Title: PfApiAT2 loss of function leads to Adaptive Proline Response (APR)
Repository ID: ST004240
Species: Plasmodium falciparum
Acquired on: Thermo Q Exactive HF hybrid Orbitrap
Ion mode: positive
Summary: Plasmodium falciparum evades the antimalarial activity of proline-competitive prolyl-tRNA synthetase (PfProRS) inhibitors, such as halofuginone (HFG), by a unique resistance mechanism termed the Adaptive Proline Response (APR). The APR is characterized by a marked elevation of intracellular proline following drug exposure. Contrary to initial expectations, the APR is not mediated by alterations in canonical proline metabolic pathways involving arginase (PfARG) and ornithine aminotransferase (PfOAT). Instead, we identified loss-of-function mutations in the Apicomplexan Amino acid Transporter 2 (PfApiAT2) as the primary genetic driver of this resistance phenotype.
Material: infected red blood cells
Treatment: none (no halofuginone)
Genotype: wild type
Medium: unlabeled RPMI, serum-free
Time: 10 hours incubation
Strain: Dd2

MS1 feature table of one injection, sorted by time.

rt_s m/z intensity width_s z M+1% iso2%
846 722.571 2.9e5 6 - - -
846 754.541 2.4e5 2 - - -
846 688.637 8.1e5 5 - - -
846 757.000 4.5e5 3 - - -
846 658.566 4.0e5 3 - - -
846 723.284 2.6e5 6 - - -
846 723.380 2.4e5 2 - - -
847 688.591 7.8e5 5 - - -
847 688.545 7.7e5 5 - - -
847 798.367 3.8e5 5 - - -
847 759.297 3.8e5 2 - - -
847 720.953 3.2e5 3 - - -
847 796.048 2.5e5 2 - - -
847 719.330 2.4e5 3 - - -
847 759.147 2.1e5 2 2 81 -
847 756.445 4.2e5 5 - - -
847 722.476 3.0e5 5 - - -
847 794.573 2.2e5 5 - - -
847 719.141 2.2e5 4 - - -
847 797.314 1.3e6 9 - - -
847 721.190 1.2e6 11 - - -
847 631.251 2.7e5 5 - - -
847 756.648 2.6e5 3 - - -
847 799.207 2.5e5 4 - - -
848 721.428 1.0e6 7 1 38 -
848 688.409 6.5e5 3 1 35 -
848 720.477 4.4e5 2 - - -
848 723.236 3.2e5 3 - - -
848 759.548 3.2e5 3 - - -
848 722.097 2.7e5 2 3 149 -
848 799.470 2.5e5 2 - - -
848 759.846 2.4e5 4 - - -
848 721.237 1.9e6 3 - - -
848 798.103 3.7e5 4 - - -
848 794.263 2.8e5 7 - - -
848 689.592 2.3e5 6 - - -
848 721.141 1.0e6 6 3 69 -
848 757.549 8.0e5 7 - - -
848 757.650 5.9e5 2 - - -
848 758.396 5.3e5 2 - - -
848 721.046 4.7e5 2 1 48 -
848 796.147 2.9e5 2 - - -
848 755.099 2.3e5 6 - - -
848 757.198 2.4e6 5 - - -
848 721.333 1.7e6 11 - - -
848 721.285 1.3e6 11 - - -
848 688.499 8.6e5 8 - - -
848 658.654 5.6e5 2 - - -
848 798.470 4.3e5 2 - - -
848 755.046 4.0e5 3 - - -
848 794.840 3.8e5 2 - - -
848 755.194 3.7e5 2 - - -
848 757.700 3.1e5 4 - - -
849 688.591 7.8e5 4 - - -
849 758.347 5.4e5 2 1 59 -
849 722.380 5.2e5 1 - - -
849 798.313 5.0e5 1 - - -
849 758.449 4.9e5 6 - - -
849 756.545 4.0e5 3 - - -
849 796.418 3.9e5 5 - - -
849 756.347 3.4e5 5 - - -
849 720.336 2.5e5 7 - - -
849 757.298 2.0e6 16 - - -
849 757.148 1.4e6 5 - - -
849 688.455 9.3e5 2 - - -
849 797.367 8.8e5 5 - - -
849 721.523 6.5e5 3 - - -
849 796.840 6.1e5 2 - - -
849 658.696 3.4e5 3 - - -
849 793.105 3.0e5 2 - - -
849 757.797 2.6e5 4 - - -
849 631.333 2.6e5 5 - - -
849 794.519 2.5e5 2 - - -
849 722.618 2.4e5 4 - - -
849 797.156 2.0e6 7 1 19 -
849 722.285 4.3e5 5 - - -
849 756.698 2.8e5 2 - - -
849 723.092 2.3e5 3 3 65 -
849 757.248 2.1e6 11 - - -
849 688.773 4.6e5 3 - - -
849 688.364 4.6e5 12 - - -
849 758.598 3.4e5 2 2 52 -
849 759.395 2.8e5 2 - - -
849 720.378 2.8e5 6 - - -
850 796.998 2.0e6 10 - - -
850 797.262 1.3e6 9 - - -
850 796.260 6.2e5 4 - - -
850 721.618 3.8e5 3 - - -
850 687.728 3.6e5 3 - - -
850 758.148 2.7e5 3 - - -
850 719.709 2.5e5 2 - - -
850 797.577 2.4e5 6 - - -
850 759.446 2.3e5 3 - - -
850 721.572 5.1e5 3 - - -
850 798.420 5.0e5 5 - - -
850 798.051 4.0e5 4 - - -
850 754.347 2.9e5 2 - - -
850 757.348 2.0e6 11 - - -
850 797.104 1.8e6 14 - - -
850 757.498 1.2e6 4 - - -
850 658.611 4.1e5 8 - - -
850 722.238 3.7e5 5 - - -
850 796.101 3.7e5 2 - - -
850 754.244 2.9e5 2 - - -
851 796.893 1.1e6 6 1 13 -
851 756.998 4.3e5 1 - - -
851 720.665 3.7e5 4 3 87 -
851 720.573 3.7e5 2 - - -
851 720.284 2.8e5 2 - - -
851 755.297 2.4e5 4 2 113 -
851 756.398 4.3e5 5 - - -
851 794.580 2.8e5 2 - - -
851 688.864 3.3e5 3 - - -
851 794.045 2.6e5 2 - - -
851 720.713 2.4e5 1 - - -
851 796.946 1.5e6 6 - - -
851 798.262 6.0e5 3 - - -
851 721.047 5.7e5 2 - - -
851 758.297 5.3e5 2 - - -
851 797.473 3.9e5 3 - - -
851 796.155 3.1e5 3 - - -
851 799.630 2.3e5 2 - - -
851 799.098 2.3e5 3 - - -
851 759.497 2.1e5 2 - - -
852 797.315 1.1e6 3 - - -
852 754.497 2.7e5 3 2 123 -
852 758.699 2.4e5 4 - - -
852 723.331 2.4e5 2 - - -
852 797.997 3.7e5 3 1 56 -
852 658.566 4.0e5 2 - - -
852 688.319 3.6e5 6 - - -
852 689.363 2.6e5 3 - - -
852 719.140 2.2e5 3 - - -
852 798.367 3.6e5 1 - - -
852 760.044 2.6e5 4 - - -
852 794.676 2.5e5 2 - - -
852 796.734 2.5e5 3 - - -
853 688.727 5.8e5 3 - - -
853 753.650 2.4e5 3 - - -
853 755.047 4.4e5 1 - - -
853 722.189 3.4e5 2 1 56 -
853 798.421 3.1e5 3 - - -
853 758.648 3.0e5 12 - - -
853 758.545 2.8e5 2 - - -
853 797.630 2.8e5 2 1 76 -
853 794.520 2.4e5 2 1 62 -
853 755.350 2.6e5 2 - - -
853 796.789 4.5e5 2 - - -
853 688.820 3.6e5 2 - - -
853 658.524 2.3e5 1 - - -
853 759.247 2.3e5 2 - - -
854 720.617 3.5e5 2 - - -
854 798.523 2.7e5 4 - - -
854 758.600 3.1e5 2 - - -
854 723.282 2.5e5 2 - - -
854 720.522 3.5e5 3 - - -
854 658.784 3.3e5 2 - - -
854 795.471 2.9e5 4 - - -
854 685.816 2.5e5 2 - - -
854 754.894 2.3e5 2 - - -
855 688.682 7.5e5 2 - - -
855 759.396 4.1e5 1 - - -
855 658.654 2.8e5 2 - - -
855 795.419 2.8e5 3 - - -
855 797.525 2.6e5 5 - - -
855 758.049 2.6e5 2 - - -
855 186.213 2.3e5 6 - - -
855 658.742 4.5e5 2 - - -
855 756.649 2.6e5 2 - - -
855 795.996 2.3e5 4 - - -
855 758.698 2.1e5 4 2 76 -
855 757.848 2.1e5 2 - - -
855 758.549 5.2e5 1 1 65 -
855 799.524 2.8e5 3 - - -
855 718.953 2.3e5 1 - - -
855 215.089 2.7e5 1 - - -
855 796.368 2.4e5 5 - - -
855 722.142 2.2e5 5 - - -
856 718.569 2.2e5 2 - - -
856 720.665 2.1e5 5 - - -
856 722.192 2.5e5 3 - - -
856 658.696 2.5e5 1 - - -
856 723.142 2.5e5 1 - - -
856 719.044 2.3e5 3 - - -
856 723.855 2.2e5 4 - - -
856 216.096 2.2e5 10 - - -
856 720.380 2.1e5 2 - - -
857 757.600 5.4e5 1 - - -
857 796.315 3.4e5 1 - - -
857 754.446 2.4e5 7 - - -
857 798.103 2.9e5 2 - - -
857 688.318 2.7e5 3 - - -
857 722.617 2.1e5 2 - - -
857 758.248 3.6e5 3 - - -
857 722.429 2.8e5 1 - - -
857 794.787 2.3e5 3 - - -
858 688.501 4.4e5 1 - - -
858 756.998 2.5e5 2 - - -
858 722.381 5.5e5 2 - - -
858 799.260 3.9e5 4 - - -
